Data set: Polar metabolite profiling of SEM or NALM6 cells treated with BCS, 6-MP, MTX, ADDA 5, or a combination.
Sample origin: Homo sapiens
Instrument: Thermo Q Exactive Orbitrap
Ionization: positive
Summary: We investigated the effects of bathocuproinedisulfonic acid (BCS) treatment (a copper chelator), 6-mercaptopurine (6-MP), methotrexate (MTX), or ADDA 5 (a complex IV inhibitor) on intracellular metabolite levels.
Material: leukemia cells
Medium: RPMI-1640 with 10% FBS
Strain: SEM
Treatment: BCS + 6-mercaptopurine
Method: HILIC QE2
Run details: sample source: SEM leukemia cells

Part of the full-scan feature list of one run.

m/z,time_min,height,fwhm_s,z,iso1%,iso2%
149.023,10.36,1.9e6,376,-,-,-
384.077,10.36,1.7e6,6,-,-,-
210.061,10.38,1.5e7,15,-,-,-
192.050,10.38,1.3e7,16,1,7,1
233.027,10.38,5.9e6,13,1,7,-
174.040,10.38,3.7e6,16,1,8,-
191.066,10.41,6.7e6,15,1,7,-
350.071,10.43,7.6e6,21,1,13,2
332.061,10.43,2.7e6,25,1,16,-
390.064,10.43,2.6e6,27,1,13,-
329.061,10.43,2.6e6,13,1,12,-
278.087,10.48,3.8e6,25,1,11,-
291.082,10.48,2.8e6,15,1,9,-
244.045,10.48,2.2e6,13,-,-,-
204.050,10.53,6.3e6,12,1,8,4
231.011,10.56,8.9e6,13,1,6,-
314.108,10.58,3.0e6,13,1,10,-
165.087,10.60,2.4e7,6,-,-,-
296.097,10.60,5.1e6,6,1,12,-
402.087,10.60,5.0e6,9,-,-,-
321.092,10.60,4.2e6,6,-,-,-
384.077,10.60,3.6e6,10,-,-,-
366.066,10.60,3.3e6,6,-,-,-
164.103,10.60,3.0e6,12,-,-,-
276.071,10.60,2.7e6,6,1,10,-
257.077,10.60,2.5e6,42,1,10,-
277.103,10.60,2.3e6,6,-,-,-
232.081,10.60,2.3e6,6,-,-,-
216.087,10.60,2.1e6,6,-,-,-
251.087,10.60,1.8e6,13,-,-,-
339.103,10.60,1.8e6,25,-,-,-
260.076,10.60,1.7e6,6,-,-,-
263.124,10.65,4.5e6,12,1,10,-
130.050,10.78,5.3e6,13,-,-,-
118.086,10.78,2.6e6,489,-,-,-
347.072,10.88,6.9e6,19,1,12,3
369.054,10.88,3.5e6,13,1,14,3
489.085,10.93,2.0e6,15,1,21,-
391.098,11.00,3.5e6,16,1,16,9
261.072,11.03,1.9e6,16,1,9,-
340.087,11.05,8.8e6,21,1,13,3
313.066,11.10,1.8e6,15,1,16,-
210.061,11.12,1.6e7,12,1,7,1
508.003,11.15,1.2e7,15,1,11,3
737.993,11.15,2.3e6,15,1,32,18
529.971,11.17,4.3e6,19,1,26,15
231.011,11.17,3.8e6,16,-,-,-
405.009,11.17,3.2e6,15,1,13,-
226.056,11.17,2.5e6,13,1,6,-
365.082,11.22,8.1e6,22,1,12,-
134.045,11.39,2.1e7,12,1,4,1
177.051,11.39,1.9e7,12,1,6,1
199.033,11.39,7.3e6,13,1,6,1
159.040,11.39,3.4e6,12,1,5,-
88.039,11.39,2.0e6,12,-,-,-
247.056,11.44,2.8e6,13,1,8,-
165.088,11.47,3.0e6,6,-,-,-
305.098,11.57,2.5e6,12,1,10,-
327.080,11.57,1.8e6,12,1,11,-
229.045,11.59,1.8e6,39,1,9,-
190.035,11.62,3.6e6,37,1,7,-
225.072,11.64,2.7e6,36,1,7,-
208.045,11.64,2.4e6,37,1,7,-
216.050,11.79,2.0e6,12,1,9,-
364.098,11.84,1.1e7,12,1,13,-
347.072,11.87,2.7e6,24,1,10,-
247.056,11.91,4.5e6,15,1,8,2
307.077,11.94,4.1e6,13,1,10,2
123.040,11.96,1.7e6,15,1,11,15
162.076,11.99,1.2e7,37,1,6,1
171.149,11.99,2.3e6,31,-,-,-
366.066,12.01,8.4e6,16,1,14,3
180.087,12.04,1.5e7,36,1,7,-
322.076,12.04,3.7e6,18,1,11,2
484.976,12.24,4.6e6,15,1,11,3
171.149,12.24,2.3e6,56,-,-,-
364.098,12.26,3.5e6,15,1,12,-
307.077,12.36,1.9e6,14,1,12,-
306.093,12.74,9.1e6,12,1,11,2
328.075,12.74,5.8e6,13,1,11,2
263.087,12.74,4.5e6,12,1,10,1
380.042,12.74,3.1e6,15,1,10,4
171.149,13.27,2.2e6,21,-,-,-
363.055,13.30,3.5e6,15,1,14,3
408.113,13.30,2.1e6,15,1,16,5
385.037,13.32,2.3e6,17,1,13,3
344.058,14.01,8.2e6,12,1,12,2
322.076,14.01,7.8e6,12,1,12,2
155.127,14.19,3.1e6,20,-,-,-
137.104,14.19,2.0e6,20,-,-,-
175.119,14.73,6.0e7,27,1,6,-
185.127,14.75,2.1e7,26,-,-,-
176.103,16.94,2.4e6,34,1,7,1
163.071,17.49,1.8e6,23,-,-,-
128.954,17.74,1.7e6,73,-,-,-
165.087,17.80,8.3e6,33,1,6,1
128.954,18.11,2.7e6,22,-,-,-
130.958,18.59,2.9e6,9,-,-,-
128.960,18.63,1.8e6,33,-,-,-
623.828,18.63,1.7e6,25,-,-,-
341.885,18.66,4.1e6,28,-,-,-
906.775,18.68,3.2e6,26,-,-,-
168.946,18.71,4.0e7,35,1,1,-
424.864,18.71,1.3e7,28,1,5,4
530.828,18.71,7.7e6,28,1,9,-
570.846,18.71,7.4e6,26,1,8,4
208.938,18.71,7.3e6,35,-,-,-
654.828,18.71,6.6e6,26,1,12,-
464.882,18.71,4.8e6,28,-,-,-
738.810,18.71,3.7e6,25,1,15,6
760.791,18.71,2.5e6,26,-,-,-
358.892,18.71,2.3e6,30,-,-,-
800.810,18.71,2.2e6,26,-,-,-
128.953,18.73,5.2e8,17,1,1,1
274.910,18.73,1.6e8,32,1,3,1
234.917,18.73,1.5e8,35,1,3,1
380.874,18.73,6.9e7,30,1,4,2
402.882,18.73,1.1e7,28,-,-,-
508.846,18.73,8.6e6,26,1,8,3
486.864,18.73,6.0e6,28,1,8,-
716.828,18.73,3.6e6,25,-,-,-
526.883,18.73,2.1e6,28,-,-,-
340.881,18.76,1.1e8,30,-,-,-
486.838,18.76,2.8e7,28,1,5,4
552.811,18.76,2.5e7,26,1,6,3
592.802,18.76,1.1e7,26,1,8,12
314.902,18.76,7.2e6,30,-,-,-
592.828,18.76,7.1e6,28,-,-,-
698.791,18.76,5.3e6,26,1,12,6
632.846,18.76,4.0e6,26,1,10,-
782.773,18.76,3.8e6,25,1,10,-
764.736,18.76,3.7e6,26,-,-,-
698.764,18.76,3.6e6,25,1,9,11
720.773,18.76,3.4e6,25,1,11,-
354.894,18.76,2.8e6,30,-,-,-
342.886,18.76,2.2e6,30,-,-,-
499.827,18.76,2.1e6,20,-,-,-
541.819,18.76,1.9e6,20,1,11,-
742.756,18.76,1.9e6,26,-,-,-
446.846,18.78,5.0e7,28,1,5,3
318.899,18.78,1.3e7,30,1,4,-
658.773,18.78,1.0e7,25,-,-,-
614.809,18.78,7.0e6,26,1,9,5
636.791,18.78,6.7e6,26,-,-,-
676.809,18.78,6.5e6,26,1,9,-
296.917,18.78,6.1e6,33,-,-,-
822.793,18.78,3.0e6,26,1,16,-
548.865,18.78,2.9e6,28,1,10,-
884.792,18.78,2.7e6,23,1,13,-
928.757,18.78,2.3e6,25,-,-,-
990.757,18.78,2.1e6,26,1,18,-
252.928,18.80,3.9e6,33,-,-,-
128.949,18.80,3.8e6,30,-,-,-
804.758,18.80,2.7e6,25,1,12,-
968.774,18.80,2.0e6,25,1,21,-
826.737,18.80,1.9e6,25,-,-,-
466.841,18.80,1.8e6,25,-,-,-
665.819,18.80,1.7e6,20,-,-,-
420.866,18.83,3.8e6,28,-,-,-
128.958,18.88,4.4e6,35,-,-,-
128.949,19.02,1.9e6,9,-,-,-
171.149,19.17,2.6e6,383,-,-,-
356.855,19.27,1.7e6,14,1,4,7
250.891,19.29,3.8e6,14,1,2,7
290.884,19.29,3.0e6,12,1,2,7
144.927,19.32,1.7e7,20,1,1,7
266.865,19.37,2.5e6,17,1,2,12
162.899,19.37,2.0e6,8,-,-,-
160.901,19.47,1.7e7,12,1,1,15
282.839,19.47,1.8e6,38,1,3,22
176.875,19.55,1.0e7,21,1,1,22
94.930,19.55,3.7e6,24,-,-,-
118.086,19.57,1.9e6,49,-,-,-
